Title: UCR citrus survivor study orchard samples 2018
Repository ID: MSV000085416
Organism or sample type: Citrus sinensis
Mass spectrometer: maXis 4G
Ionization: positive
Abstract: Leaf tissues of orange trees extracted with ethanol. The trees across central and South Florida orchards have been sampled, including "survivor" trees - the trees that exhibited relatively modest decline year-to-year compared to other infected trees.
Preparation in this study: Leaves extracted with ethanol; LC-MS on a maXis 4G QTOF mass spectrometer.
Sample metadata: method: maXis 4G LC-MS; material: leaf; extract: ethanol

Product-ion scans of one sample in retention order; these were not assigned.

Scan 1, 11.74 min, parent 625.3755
625.3738=100.0
623.4256=1.0
623.3657=9.3
622.4832=1.8
622.3659=1.4
622.3116=1.1
622.0305=2.4
473.3213=0.9
467.2309=1.0
443.2678=0.9
404.1880=1.4
403.1809=0.9
259.1281=1.0
237.1192=0.9
232.0973=1.3
223.0996=1.4
175.1487=0.8
164.0154=0.9
149.1333=1.2
123.0805=0.9
123.0401=1.8
83.0475=1.0

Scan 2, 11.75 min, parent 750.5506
750.5491=100.0
748.5319=1.7
748.4941=1.8
747.5489=2.5
747.4848=2.2
747.4182=1.5
610.5104=1.8
587.5474=1.4
586.5309=1.9
575.4991=4.2
568.5401=1.5
453.3200=1.8
447.3037=1.4
414.2659=1.6
337.2801=2.9
320.2546=2.5
306.2873=1.5
258.1459=1.4
217.1217=1.4
184.0740=1.4
149.0019=1.9
123.1193=2.9

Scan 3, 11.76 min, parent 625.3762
625.3745=100.0
623.4532=0.7
623.3642=7.2
623.2926=1.0
622.5560=0.9
622.3644=0.9
622.0341=2.0
565.7280=0.7
404.1927=0.9
403.1872=3.2
349.1651=0.8
295.2249=0.7
243.0967=0.8
226.1173=0.7
219.1779=1.1
217.1239=0.7
211.0993=0.7
210.0839=0.9
203.1855=0.9
189.0492=0.8
163.1496=0.7
123.0437=1.1

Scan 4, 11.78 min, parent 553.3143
553.3166=47.6
551.6307=66.5
551.5131=20.3
551.4172=11.2
550.6318=100.0
339.0966=12.4
338.1075=24.9
337.1666=11.4
327.1678=14.5
299.3549=11.2
298.3496=11.9
297.0795=31.2
296.2653=11.7
295.2769=18.2
282.2797=30.8
272.2574=10.5
233.0819=14.9
229.0775=15.6
223.0936=17.9
208.0688=13.3
151.0849=11.7
107.0455=13.0

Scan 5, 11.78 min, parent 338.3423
338.3450=100.0
322.3287=8.7
321.3167=9.2
271.0793=5.5
268.2610=6.1
217.8746=6.1
213.0929=5.3
198.1845=5.5
184.0814=5.1
177.0872=5.3
156.1414=5.3
123.0436=5.1
117.9582=5.8
114.0967=6.6
111.0776=5.8
109.0985=12.8
98.1009=9.2
97.1019=12.5
97.0681=6.7
85.1043=6.4
83.0791=5.8
81.0696=6.1

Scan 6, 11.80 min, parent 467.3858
467.3883=85.6
465.3690=100.0
465.2908=32.3
465.2416=22.4
459.1235=12.5
452.4242=18.8
377.2202=13.1
363.1738=11.8
307.1610=15.3
281.1096=12.1
279.1774=15.0
259.1050=15.3
243.1013=20.8
239.1872=12.5
197.0745=14.7
195.1030=14.7
187.1203=14.7
179.0671=20.4
173.0898=11.8
139.1430=17.2
123.0399=12.1
109.1027=15.0

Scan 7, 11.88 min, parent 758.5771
758.5833=17.6
756.4749=5.9
755.5179=6.7
755.4301=6.9
740.5606=7.8
582.5486=14.0
580.5338=6.1
575.5033=7.9
570.5399=11.6
569.5369=39.4
568.5305=100.0
564.5307=8.3
552.5237=6.1
551.5267=31.8
550.5184=48.6
325.3326=6.5
324.3287=16.6
307.3161=8.1
307.2813=7.2
306.3140=30.2
244.2274=16.0
236.1491=12.5

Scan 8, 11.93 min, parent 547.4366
547.4381=100.0
545.4531=9.8
545.4102=9.3
545.3098=6.4
533.4788=7.0
532.4803=11.3
313.2798=9.1
311.2577=14.4
260.2411=12.4
248.2367=6.9
229.0878=6.7
217.1536=7.6
161.1313=6.4
133.0995=7.1
131.0853=8.4
123.0422=7.0
121.1013=7.9
120.0801=7.6
110.1099=8.4
95.0825=6.1
91.0556=6.7
83.0846=6.3

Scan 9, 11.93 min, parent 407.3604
407.3593=100.0
405.2587=9.7
405.2052=17.6
393.3744=10.1
303.9420=10.9
269.1179=9.1
255.0942=11.1
245.0965=8.5
213.0564=16.4
189.0548=15.4
188.0804=8.9
181.0724=8.1
173.1327=12.1
161.1333=8.3
141.0562=23.0
139.1118=15.8
137.1313=14.3
133.1026=25.0
123.1192=8.7
121.0303=11.3
109.1089=8.3
79.0577=8.1

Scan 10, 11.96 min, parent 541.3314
541.3272=13.1
539.3847=9.7
539.2880=21.3
397.1756=7.8
382.2119=35.8
381.2016=19.3
378.2451=11.7
355.0284=8.3
332.1837=8.5
314.1510=34.4
313.1452=59.4
299.0912=14.1
282.0735=13.9
281.0805=100.0
265.1369=9.1
259.0963=12.3
257.0787=14.1
219.0887=9.9
215.0325=11.9
197.0850=8.7
160.1254=8.3
122.0621=8.5

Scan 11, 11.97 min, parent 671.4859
671.4860=100.0
669.5670=1.3
669.4750=6.5
668.5559=2.6
389.2283=10.8
349.1383=1.7
345.2423=2.2
345.2106=1.3
339.2829=3.9
334.2066=5.4
333.2058=20.8
325.1292=1.2
287.2055=1.1
273.0566=2.0
261.1599=1.3
251.1255=1.3
243.0584=1.4
229.0850=1.2
223.0828=1.4
125.0564=1.6
121.0983=1.7
115.0841=1.3

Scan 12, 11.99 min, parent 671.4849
671.4843=100.0
669.4667=5.9
669.3597=1.1
668.4945=0.8
668.3809=0.7
629.3640=0.7
614.4444=0.8
613.4426=0.8
390.2346=1.5
389.2289=5.2
350.1420=1.2
349.1444=1.0
346.2499=1.0
345.2413=2.0
340.2906=0.8
339.2905=1.8
334.2055=2.9
333.2032=10.9
311.1422=0.8
309.1104=0.7
273.0551=1.6
268.2033=0.7

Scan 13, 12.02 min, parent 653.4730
653.4767=100.0
651.4935=15.4
651.4518=18.6
651.4247=15.6
651.3431=13.1
650.4586=29.2
650.3741=14.3
592.4893=12.4
567.3724=10.0
412.2996=13.8
397.1914=10.4
393.1484=10.9
337.2704=23.5
335.2267=10.4
254.1424=10.2
232.0950=13.1
217.1199=10.0
216.9343=10.2
197.0771=12.2
147.1169=16.3
146.1071=10.2
80.9435=11.1

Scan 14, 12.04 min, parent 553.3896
553.3922=54.6
551.6301=57.1
551.3407=9.0
551.2510=6.7
550.6272=100.0
549.5496=5.1
514.4756=8.4
464.0711=5.1
396.2425=8.4
366.8598=8.7
351.0607=6.3
327.1501=7.9
310.1089=12.9
298.3424=5.7
296.2629=6.2
253.1079=6.2
235.1315=6.5
219.0979=8.3
190.9025=5.0
179.0621=5.1
177.0513=5.2
175.9138=5.5

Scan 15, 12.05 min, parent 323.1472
323.1458=100.0
321.2332=25.3
321.1630=27.4
297.1177=12.0
297.0950=9.8
282.0808=23.7
281.0787=58.2
265.0894=12.9
261.8965=12.4
241.0854=10.7
238.7413=11.3
237.1088=8.5
228.8891=9.1
213.0624=9.6
211.0732=10.9
196.0466=8.1
184.0646=9.1
163.1461=7.6
155.0924=9.4
151.0767=7.6
147.0742=8.7
139.9775=9.4

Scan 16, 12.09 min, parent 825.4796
825.4781=100.0
823.4595=5.9
822.6118=2.6
821.5843=3.4
809.5232=1.9
666.3416=1.9
487.9195=1.7
479.3121=1.8
449.2577=2.1
427.1904=2.1
407.2515=1.9
332.2638=1.7
323.1430=1.9
233.1120=2.1
215.0198=1.7
210.0885=5.2
177.1267=3.5
161.1297=2.1
123.0363=2.5
117.0681=1.7
116.0718=1.9
81.0716=2.3

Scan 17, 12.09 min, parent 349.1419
349.1433=100.0
347.2650=18.7
347.1428=12.7
332.0180=9.7
325.9802=9.7
294.6758=9.7
291.1854=9.7
291.1526=15.0
249.1026=13.9
245.0920=15.7
227.0719=14.2
218.1359=9.4
211.0521=11.2
205.0699=12.0
185.8872=10.9
181.0907=11.2
180.0376=13.1
179.8614=9.7
177.0874=11.2
169.0657=12.7
161.9983=11.2
85.0729=16.9

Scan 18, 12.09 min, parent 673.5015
673.4975=100.0
671.4902=20.6
671.2593=8.0
670.4843=12.9
670.3549=5.3
635.4223=5.6
615.4615=5.0
510.4895=5.0
508.7497=5.7
349.1369=15.0
346.2602=11.4
345.2407=19.9
339.1784=5.1
335.2170=10.8
334.2094=7.0
301.1276=6.6
259.0934=6.7
237.1154=4.9
212.1877=5.6
203.0337=5.0
123.0444=7.1
118.0881=5.1

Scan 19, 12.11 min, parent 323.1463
323.1476=100.0
321.1714=19.8
321.1311=9.8
285.1084=23.4
281.0768=41.7
275.1585=8.6
255.0687=11.6
253.0868=10.6
241.8919=11.6
241.0500=17.5
240.9905=6.5
239.0732=13.2
235.1308=6.7
217.0591=8.6
215.0683=7.5
211.0734=14.7
177.0925=6.9
171.0473=9.0
164.0766=6.5
156.0683=6.7
151.1161=7.3
115.0552=10.2

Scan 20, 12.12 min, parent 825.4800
825.4785=100.0
823.6583=3.1
823.5513=2.1
823.4607=7.0
823.4047=3.1
822.5893=1.9
797.4617=2.2
641.5469=1.9
478.1947=1.7
443.2174=1.6
365.1939=1.8
351.1446=1.7
302.0515=1.6
263.1437=1.6
217.1146=1.6
209.1002=2.3
203.0378=1.6
175.1378=1.7
161.1311=1.6
149.0724=1.6
123.0448=3.1
79.0532=1.6

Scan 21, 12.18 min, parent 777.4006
777.4017=75.8
775.5761=5.5
774.5855=5.4
759.4946=11.0
759.3802=5.5
382.2089=7.3
382.1783=5.8
381.2042=33.3
380.1988=70.1
379.1875=15.7
366.1785=20.4
365.1744=100.0
363.1953=6.2
351.1582=9.7
339.1616=8.0
337.1778=16.2
337.1479=11.0
325.1403=11.0
311.1295=6.6
309.1129=10.0
297.1150=5.1
271.1306=7.5

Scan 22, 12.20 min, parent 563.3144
563.3138=100.0
561.4721=4.9
560.5201=3.0
404.1925=19.3
403.1888=52.8
260.2390=2.3

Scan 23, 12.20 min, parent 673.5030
673.5011=100.0
671.4913=7.1
671.2878=2.5
620.5057=2.1
575.5228=2.8
444.1781=2.2
391.2489=11.8
389.2268=3.8
349.1444=6.1
339.2897=3.2
337.2210=2.1
336.2219=4.3
335.2179=23.3
316.1328=2.2
259.2181=2.1
223.0949=2.2
218.1337=2.0
215.1017=3.1
213.9354=2.1
166.0548=2.2
151.0723=2.3
121.1024=2.9

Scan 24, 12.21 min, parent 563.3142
563.3137=100.0
560.4800=2.6
405.1949=2.1
404.1909=9.5
403.1898=34.6

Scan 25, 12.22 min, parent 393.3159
393.3177=100.0
391.2149=24.3
372.0452=15.2
353.0315=17.1
350.1424=14.8
269.1929=15.6
268.1876=54.4
255.2095=14.5
252.1892=14.5
213.1290=14.1
213.0534=20.5
209.0750=19.8
207.0994=14.8
177.1273=13.7
175.1158=16.0
170.1056=18.2
145.0656=15.2
137.1337=16.0
123.1161=26.2
123.0471=24.3
121.0312=22.1
83.0836=13.7

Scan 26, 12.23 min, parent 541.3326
541.3342=60.0
539.2532=4.5
383.2166=4.3
382.2108=25.0
381.2068=100.0
339.1645=5.5
325.1426=10.6
311.2954=4.3
283.0993=4.2
281.0806=17.2
269.0811=4.9

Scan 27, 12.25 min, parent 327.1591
327.1613=100.0
298.1195=3.4
297.1129=19.8
285.1151=12.9
272.0969=4.2
271.0981=23.0
259.0990=9.0
255.1107=2.6
255.0652=5.8
253.0806=2.7
241.0500=7.8
240.0763=3.3
239.0715=24.5
230.0575=2.7
227.0723=2.5
217.0486=3.6
213.0534=4.8
203.0342=4.2
197.0979=3.3
183.0792=4.4
175.0398=3.7
155.0857=4.2

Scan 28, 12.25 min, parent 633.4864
633.4836=100.0
631.4746=18.6
631.3253=7.8
630.4867=10.5
630.4527=12.2
597.4601=3.9
577.4420=3.6
576.4654=6.2
575.4434=17.8
560.4187=4.5
559.4135=14.9
549.4291=5.6
519.4045=3.5
518.4052=27.1
517.4009=67.6
409.1049=3.8
388.9749=3.8
350.2470=4.1
311.1432=4.5
235.1006=3.8
175.1159=5.4
137.0560=3.5

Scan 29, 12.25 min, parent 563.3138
563.3179=100.0
561.4810=17.6
561.2637=14.2
560.4989=20.4
560.4498=13.8
545.5165=12.0
404.1935=26.8
403.1918=53.0
373.2353=8.8
339.1105=8.0
336.1283=9.6
319.2199=8.6
310.3115=11.2
294.1527=9.0
239.0886=8.8
189.0918=8.2
177.1682=13.0
125.0613=11.0
121.1004=12.6
121.0266=12.6
117.0931=9.8
115.0774=9.0

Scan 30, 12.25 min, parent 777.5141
777.5139=100.0
775.6164=3.0
775.5216=2.2
775.4592=2.3
774.5891=2.2
774.5120=2.4
761.5192=3.3
760.5190=8.9
759.5016=17.2
745.4789=3.8
741.5154=2.9
728.4880=3.1
727.4737=5.3
529.3148=1.8
521.3123=6.1
503.2897=3.0
217.1171=1.8
205.1223=1.8
161.1292=1.7
159.1182=1.9
151.0718=2.0
137.1292=1.9
